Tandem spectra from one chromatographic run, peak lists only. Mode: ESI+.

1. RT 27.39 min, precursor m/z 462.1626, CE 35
strong (>30%): 425.9726 426.7649 444.4101
medium (5-30%): 151.0963 166.0309 193.0033 207.0696 209.0457 265.0644 300.1811 312.6899 338.9833 362.9298 408.4617 409.1887 425.0651 443.4065 445.2507

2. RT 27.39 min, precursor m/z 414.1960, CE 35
strong (>30%): 199.0716 217.0009 294.9220 396.3893 397.1158
medium (5-30%): 132.0539 152.8902 229.0162 252.2303 258.3083 259.0749 265.1061 293.2338 368.0827 377.2671 378.9276 395.4178
weak (<5%): 213.1967

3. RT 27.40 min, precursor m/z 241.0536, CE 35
strong (>30%): 222.9904
medium (5-30%): 100.9836 134.8596

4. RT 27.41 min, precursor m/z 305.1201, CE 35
strong (>30%): 142.9641
medium (5-30%): 181.9635 185.0733 259.0668 286.9344 287.9156 295.8841
weak (<5%): 214.9334 241.1912 245.0767 263.8672 277.2239

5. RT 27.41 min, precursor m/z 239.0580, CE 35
strong (>30%): 220.9633
medium (5-30%): 132.9320
weak (<5%): 101.0268

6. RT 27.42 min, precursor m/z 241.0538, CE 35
strong (>30%): 222.9974
medium (5-30%): 100.9242
weak (<5%): 134.9240

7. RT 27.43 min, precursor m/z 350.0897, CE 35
strong (>30%): 187.9758
medium (5-30%): 169.9352

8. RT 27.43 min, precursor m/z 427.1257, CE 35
strong (>30%): 213.1797 214.0858 311.2480 352.0165 408.2992 409.1891
medium (5-30%): 215.1617 231.1094 233.2072 249.0457 268.8308 297.2238 298.0282 367.1811 381.1373 410.0768 414.7876 418.9080

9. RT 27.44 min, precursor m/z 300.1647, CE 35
strong (>30%): 120.9741 122.0185 283.0974 283.8564
medium (5-30%): 139.0046 169.0443 196.9961 202.1717 212.9900 217.0284 220.1404 223.0514 227.2293 255.2018 258.0685 259.1364 281.2006 286.2335

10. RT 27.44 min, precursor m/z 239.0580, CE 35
strong (>30%): 220.9970
medium (5-30%): 132.9566
weak (<5%): 100.9996

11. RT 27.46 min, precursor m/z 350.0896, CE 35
strong (>30%): 187.9838
medium (5-30%): 170.0359

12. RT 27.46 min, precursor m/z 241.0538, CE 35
strong (>30%): 222.9520
medium (5-30%): 100.9825
weak (<5%): 134.8740

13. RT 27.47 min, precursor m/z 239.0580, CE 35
strong (>30%): 220.9923
medium (5-30%): 101.0329 132.9216

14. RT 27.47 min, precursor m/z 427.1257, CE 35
strong (>30%): 213.0685 214.1448 265.1960 361.9817 409.0318
medium (5-30%): 215.2235 247.1965 251.1250 293.2845 297.0924 310.1868 311.1550 352.2092 381.2092 383.0167 391.2680 399.3286 410.3532

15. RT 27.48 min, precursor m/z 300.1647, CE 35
strong (>30%): 120.9435 121.9909 139.1179 283.2281 283.9326
medium (5-30%): 167.9121 168.9730 213.0155 233.1593 255.2051 257.1783 258.2488 259.1608 265.1923 269.1795 273.2146 286.2432 292.1208

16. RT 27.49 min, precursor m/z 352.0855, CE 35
strong (>30%): 189.9974
medium (5-30%): 172.0000

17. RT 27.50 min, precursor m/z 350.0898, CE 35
strong (>30%): 187.9308
medium (5-30%): 169.9752

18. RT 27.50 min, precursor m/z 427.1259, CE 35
strong (>30%): 212.9907 214.2447 311.2232 351.9530 409.3804
medium (5-30%): 215.2610 229.0300 246.8780 265.1812 310.0875 312.1961 315.3694 333.9659 362.2077 377.4490 383.1896 391.3882 407.7448

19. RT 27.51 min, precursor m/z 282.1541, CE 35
strong (>30%): 102.9542 199.8448 236.1862 263.9832 264.8086
medium (5-30%): 165.8987 170.1648 178.0928 191.0497 191.9547 219.2801 220.2339 223.0437 237.0177 238.2580 246.0496 252.0673 266.0766

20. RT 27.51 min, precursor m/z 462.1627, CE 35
strong (>30%): 287.0576 340.1275 427.0530 427.8617 445.1026
medium (5-30%): 192.9253 194.1276 208.0349 301.1971 313.7397 331.2687 334.2734 359.9626 375.2981 404.2027 408.7309 417.0503 446.1070

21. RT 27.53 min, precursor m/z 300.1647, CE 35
strong (>30%): 120.9238 282.7170
medium (5-30%): 282.0200
weak (<5%): 102.9555 281.2221

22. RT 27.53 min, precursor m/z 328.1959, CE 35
strong (>30%): 121.0008
medium (5-30%): 102.9951 310.2828
weak (<5%): 283.1503

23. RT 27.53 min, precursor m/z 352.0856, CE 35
strong (>30%): 189.9481
medium (5-30%): 171.9318

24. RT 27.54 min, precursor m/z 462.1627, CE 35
strong (>30%): 427.3215 444.9998
medium (5-30%): 147.9373 193.9733 252.0752 287.1544 301.0939 312.7397 321.1039 331.2139 339.9880 359.0687 388.3662 407.3183 409.6983 417.1242 428.1942 446.3085

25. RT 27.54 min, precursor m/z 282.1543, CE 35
strong (>30%): 236.0401 264.1106
medium (5-30%): 102.8677 136.0841 152.1073 173.9220 192.0658 193.1273 194.1608 199.9585 217.9712 238.0048 246.3075 253.2910 254.1028 264.7594 266.0681 267.8048

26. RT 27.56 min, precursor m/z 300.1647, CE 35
strong (>30%): 120.9296
medium (5-30%): 103.0328
weak (<5%): 137.9914 281.1319 281.7691

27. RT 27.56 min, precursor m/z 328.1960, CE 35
strong (>30%): 120.9357
medium (5-30%): 102.9908 310.1858
weak (<5%): 282.2166 282.9886

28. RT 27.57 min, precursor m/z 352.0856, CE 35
strong (>30%): 189.9599
medium (5-30%): 171.9217

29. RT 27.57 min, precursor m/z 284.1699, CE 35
strong (>30%): 239.1242 266.2087 267.1244
medium (5-30%): 87.0602 104.9490 109.0917 120.9996 122.1447 135.0896 136.0738 164.9738 167.0798 168.1132 178.0903 209.1719 238.1302 243.0649 268.0905

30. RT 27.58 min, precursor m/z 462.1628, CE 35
strong (>30%): 265.1801 287.1842 340.1440 360.2151 403.7779 417.1424 419.0919 445.0483 445.6545
medium (5-30%): 149.1183 166.0009 269.2721 301.1793 330.2946 348.0756 397.1473 409.8203 444.4102

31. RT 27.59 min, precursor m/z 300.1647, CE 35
strong (>30%): 121.0011
weak (<5%): 102.9622 138.0835

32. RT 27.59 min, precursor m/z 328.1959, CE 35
strong (>30%): 120.8893
medium (5-30%): 102.9705 310.2944
weak (<5%): 283.0106

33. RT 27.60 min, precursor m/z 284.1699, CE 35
strong (>30%): 135.0909 238.1796 239.1309 249.0518 266.2025 266.9280
medium (5-30%): 90.9292 92.9665 95.0333 109.1061 121.1349 149.1467 151.1085 196.1591 205.2182 230.8961 242.9275 270.0665

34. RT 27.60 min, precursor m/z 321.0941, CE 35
strong (>30%): 236.1935
weak (<5%): 303.1832

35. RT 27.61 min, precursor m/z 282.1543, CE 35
strong (>30%): 103.0057 236.1061 264.3098
medium (5-30%): 145.0344 147.9943 149.1340 150.1572 179.0400 193.9244 199.9739 220.1045 222.0330 223.0937 234.0255 238.2623 240.8612 246.0901 265.2031

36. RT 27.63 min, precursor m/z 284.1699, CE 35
strong (>30%): 94.9306 104.9941 109.0708 121.1122 149.1560 163.1392 191.1424 230.8178 237.8367 239.1822 248.2006 249.0524 253.8577 267.1896 270.2499
medium (5-30%): 88.9948 102.0154 234.8870

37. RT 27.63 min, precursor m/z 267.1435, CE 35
strong (>30%): 249.1062
medium (5-30%): 137.8505 162.0735 187.1894 207.0574 222.7644 225.2013 231.0669 232.1456 234.0165 239.2520 250.1660 251.2463
weak (<5%): 123.0972 131.1441 181.0406 205.0100 221.1429

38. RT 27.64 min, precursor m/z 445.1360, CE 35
strong (>30%): 283.2991 427.0948
medium (5-30%): 165.1513 172.8847 215.9322 231.1488 232.9918 265.1532 311.9651 313.2792 329.2133 381.2550 409.3069 410.0812 415.9091 429.0179
weak (<5%): 213.1362 370.1772

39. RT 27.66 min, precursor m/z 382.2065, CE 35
strong (>30%): 236.0368 253.1895
medium (5-30%): 166.9199 218.0016 292.9615 307.2237 364.3163
weak (<5%): 149.0692 164.0471 220.2041 346.1643 346.9741

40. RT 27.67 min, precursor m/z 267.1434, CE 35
strong (>30%): 249.1593
medium (5-30%): 143.8933 148.9872 161.9863 210.9964 221.0340 223.0881 239.2300 251.1261
weak (<5%): 80.8783 109.1328 125.0855 134.0928 171.1495 182.0872 207.0084 237.2279 252.2891

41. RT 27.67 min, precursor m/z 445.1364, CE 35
strong (>30%): 283.2021 427.1010
medium (5-30%): 195.1452 227.1571 310.0526 345.4177 352.8437 373.1045 389.6588 398.8769 417.8264 428.2352 429.2581 436.0948
weak (<5%): 130.9092 199.2547 279.3253 298.9936

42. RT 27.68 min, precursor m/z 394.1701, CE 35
strong (>30%): 179.0804 214.9866
medium (5-30%): 147.0245 196.9371 232.1234 310.8968 323.0481 350.1969 376.0677
weak (<5%): 208.9515 259.7532 273.0531 318.8896 333.2710 335.1437 340.3363 341.2223 376.9207

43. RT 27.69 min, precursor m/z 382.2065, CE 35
strong (>30%): 252.9978
medium (5-30%): 149.0196 166.9447 236.0308 293.1796 307.0737 328.6713 364.1276
weak (<5%): 218.1638 346.8834

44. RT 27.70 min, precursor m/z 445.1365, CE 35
strong (>30%): 283.1778 364.8447 401.0764 427.2619 429.0665
medium (5-30%): 199.1296 214.8961 298.3214 305.0424 312.9390 325.0550 341.1542 342.0008 344.4035 354.6696 359.4288 396.9640 436.7730

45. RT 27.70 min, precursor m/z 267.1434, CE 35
strong (>30%): 162.0746 206.8484 238.9802 249.1139
medium (5-30%): 138.1588 151.0269 173.1655 191.0954 193.1915 221.0764 222.0842 223.8692 225.0705 230.8510 237.1805 250.1756 250.9921 258.2301

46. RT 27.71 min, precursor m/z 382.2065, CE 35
strong (>30%): 236.0534 251.0526 253.1727 254.0459 365.1748
medium (5-30%): 149.9286 163.8687 167.9443 203.0921 204.0869 221.0747 237.0503 293.1086 293.9824 295.1094 308.1090 337.2462 347.0592

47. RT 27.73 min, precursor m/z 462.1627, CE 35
strong (>30%): 166.1824 193.0185 250.7591 444.3352
medium (5-30%): 147.0134 206.9857 232.9074 247.0058 264.8517 282.7067 300.0915 364.0711 409.1550 416.2136 417.4050 418.2336 443.2189 445.3086

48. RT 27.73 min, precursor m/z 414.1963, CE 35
strong (>30%): 199.0495 217.0295 228.9613 294.8680
medium (5-30%): 132.0159 153.0911 246.8101 258.7850 361.3048 368.2202 395.1870
weak (<5%): 163.0515 193.1455 216.2152 252.0329 333.1137 370.1751 394.1418

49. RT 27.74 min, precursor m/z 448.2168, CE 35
strong (>30%): 166.0349 263.2062
medium (5-30%): 430.2049
weak (<5%): 361.0865 429.4681

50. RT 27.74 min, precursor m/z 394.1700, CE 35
strong (>30%): 179.0490 215.1042 231.9609 311.0020 322.9720 376.1062
medium (5-30%): 197.0984 310.1526 335.1718 340.3686 341.0214 348.2277 366.8479 379.0484
weak (<5%): 262.1934 274.0627 294.7982 359.2395

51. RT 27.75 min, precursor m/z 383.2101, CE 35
strong (>30%): 237.0522 251.1422 253.0061 254.0129 365.1249
medium (5-30%): 150.0799 167.1369 168.0076 235.9919 291.2533 293.2525 294.1431 295.1310 308.2375 330.0445 337.0370 346.9769
weak (<5%): 220.0924

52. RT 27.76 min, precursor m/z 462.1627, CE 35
strong (>30%): 250.9338 425.6771 444.2003
medium (5-30%): 166.0982 193.1269 207.1335 225.1991 265.2299 286.2009 299.1803 312.0573 330.1829 339.0859 346.1021 408.2657 417.9128 443.2592 445.0278

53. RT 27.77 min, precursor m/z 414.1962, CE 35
strong (>30%): 199.0177 216.8879 228.9643 294.8185 395.6787 396.3323 396.9950
medium (5-30%): 132.1502 153.0855 234.1680 240.7317 252.0053 258.7126 293.7591 361.1508 368.4231 378.3521 379.0132

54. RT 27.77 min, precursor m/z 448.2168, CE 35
strong (>30%): 166.0784
medium (5-30%): 263.0721
weak (<5%): 429.9865

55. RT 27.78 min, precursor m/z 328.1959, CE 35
strong (>30%): 120.8839 122.0473 252.9296 311.2004
medium (5-30%): 103.0293 174.9388 187.1609 250.9520 284.2080 300.9948 312.1072
weak (<5%): 104.0130 196.0418 255.2425 259.2948 285.2201 293.0315 306.2156

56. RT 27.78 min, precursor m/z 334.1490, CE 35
strong (>30%): 137.0266 281.0445
medium (5-30%): 172.0291 245.0327 298.0279 298.8945 316.0491
weak (<5%): 118.9698 154.1461 190.0750 203.1140 213.1350 231.9392 234.2231 245.8905 262.9972 268.0715

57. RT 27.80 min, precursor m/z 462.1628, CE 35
strong (>30%): 426.4380
medium (5-30%): 165.9887 192.9691 207.0579 209.0051 247.0875 250.9033 264.8827 300.2488 409.1434 425.0999 443.9217 444.8475
weak (<5%): 283.1223 311.0785 314.2839 418.0628 427.1996

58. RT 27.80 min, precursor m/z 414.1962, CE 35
strong (>30%): 198.9612 258.7114 294.8021 396.6579
medium (5-30%): 132.0297 152.9572 216.8183 228.9827 246.9340 264.7328 396.0155
weak (<5%): 252.2183 264.0765 360.7037 361.3355 368.0367 395.2476 404.8164

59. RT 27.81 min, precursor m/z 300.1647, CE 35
strong (>30%): 121.9454 283.0366
medium (5-30%): 139.0617 168.8515 187.1836 202.2343 217.0393 224.9649 231.1090 238.2613 243.1758 255.1331 256.1353 258.2893 259.1337 273.0231 277.9248 285.9753

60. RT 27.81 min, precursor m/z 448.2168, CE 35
strong (>30%): 166.0729
medium (5-30%): 263.0674
weak (<5%): 282.7082 430.4071

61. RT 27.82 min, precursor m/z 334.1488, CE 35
strong (>30%): 136.9884 281.0354
medium (5-30%): 172.0207 263.1145 280.2536 298.0900 316.0899
weak (<5%): 118.9990 154.0399 189.9026 231.9956 244.9507 288.0580

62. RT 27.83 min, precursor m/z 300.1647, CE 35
strong (>30%): 120.9786 122.0757 283.1761
medium (5-30%): 103.9769 137.9759 139.0761 158.8685 161.1178 163.0147 169.0328 171.0928 223.1128 242.2607 254.8894 273.2274 284.0763 286.0938 291.6987

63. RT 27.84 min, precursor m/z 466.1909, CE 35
strong (>30%): 163.0554 281.1100 337.1096 362.9891 398.1410 422.1084 448.0510
medium (5-30%): 155.1649 160.9905 268.9689 304.1368 334.6653 342.2376 343.6818 347.6836 362.2202 377.0084 395.2413

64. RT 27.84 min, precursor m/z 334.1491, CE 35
strong (>30%): 136.9823 280.9799
medium (5-30%): 315.9883
weak (<5%): 190.0841 232.0550 245.0260 263.0559 288.2354 297.6723

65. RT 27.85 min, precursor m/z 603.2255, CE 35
strong (>30%): 451.9467
medium (5-30%): 198.2010 227.0024 277.0405 298.7388 301.0983 323.0624 324.2994 337.1216 340.8488 389.1935 427.5049 456.3977 491.9774 513.4441 519.1008 536.6110 585.2766

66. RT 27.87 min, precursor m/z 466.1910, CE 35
strong (>30%): 162.9823 304.2846 407.7963 422.1297 448.1520
medium (5-30%): 160.9183 194.8441 269.1147 308.9710 310.7929 334.0539 353.2523 376.0766 386.2401 389.2094 402.2278 413.0383 457.1944

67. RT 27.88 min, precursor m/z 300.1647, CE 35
strong (>30%): 121.0058 121.9485 255.0785 283.2211
medium (5-30%): 139.0669 169.0636 171.1069 217.1251 220.1504 241.2660 244.9273 259.0289 265.1213 272.3229 281.8319 284.1302 286.1599 291.7413

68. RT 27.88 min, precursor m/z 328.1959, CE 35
strong (>30%): 120.9098 121.9259 288.0457 311.0848
medium (5-30%): 103.9990 239.9845 250.9481 252.9164 282.7758 285.3371 301.1095 312.2176
weak (<5%): 187.2132 213.0062 236.9338 280.1622 282.1193 286.6902

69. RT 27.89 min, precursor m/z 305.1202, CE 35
strong (>30%): 143.0475 263.9349 287.1378
medium (5-30%): 164.0724 182.0947 185.0470 215.1736 259.0041 262.8491 281.7941
weak (<5%): 123.9705 138.1090 154.1212 198.8547 227.2578 247.0727 260.0331 295.2075

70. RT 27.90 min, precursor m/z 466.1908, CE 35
strong (>30%): 162.8393 291.1317 294.9932 312.1072 343.0034 370.7722 376.1791 384.7563 387.9204 399.2733 413.2124 422.1264 447.5114 448.3266 449.1866 456.8918
medium (5-30%): 268.9034 434.5292

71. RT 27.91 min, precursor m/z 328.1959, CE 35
strong (>30%): 121.0122 121.8988 252.8857 287.8514 311.0667
medium (5-30%): 174.8874 239.9590 250.9683 256.2267 269.1160 287.1291 305.1892 312.0315
weak (<5%): 103.0605 103.9176 285.1497 297.2171 305.8330

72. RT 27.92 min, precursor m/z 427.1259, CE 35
strong (>30%): 213.1479 214.2091 264.9768 311.1544 312.2602 330.1880 352.2751 391.0802 408.3738 409.1701
medium (5-30%): 126.0606 247.1689 292.2626 294.1011 396.2917 398.3979 412.0680 417.4564

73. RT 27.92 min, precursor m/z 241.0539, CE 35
strong (>30%): 223.0143
medium (5-30%): 100.9970
weak (<5%): 134.9072

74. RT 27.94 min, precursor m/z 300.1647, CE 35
strong (>30%): 121.0495 282.7396
weak (<5%): 103.0451 137.9189

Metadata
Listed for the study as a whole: Petroselinum crispum, blank sample
Mass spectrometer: LTQ-FT (Thermo Fisher Scientific)
Run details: treatment: greenhouse grown, 34S labeled; organism: Petroselinum crispum; tissue: shoot
Title: LC-MS analysis of parsley
Accession: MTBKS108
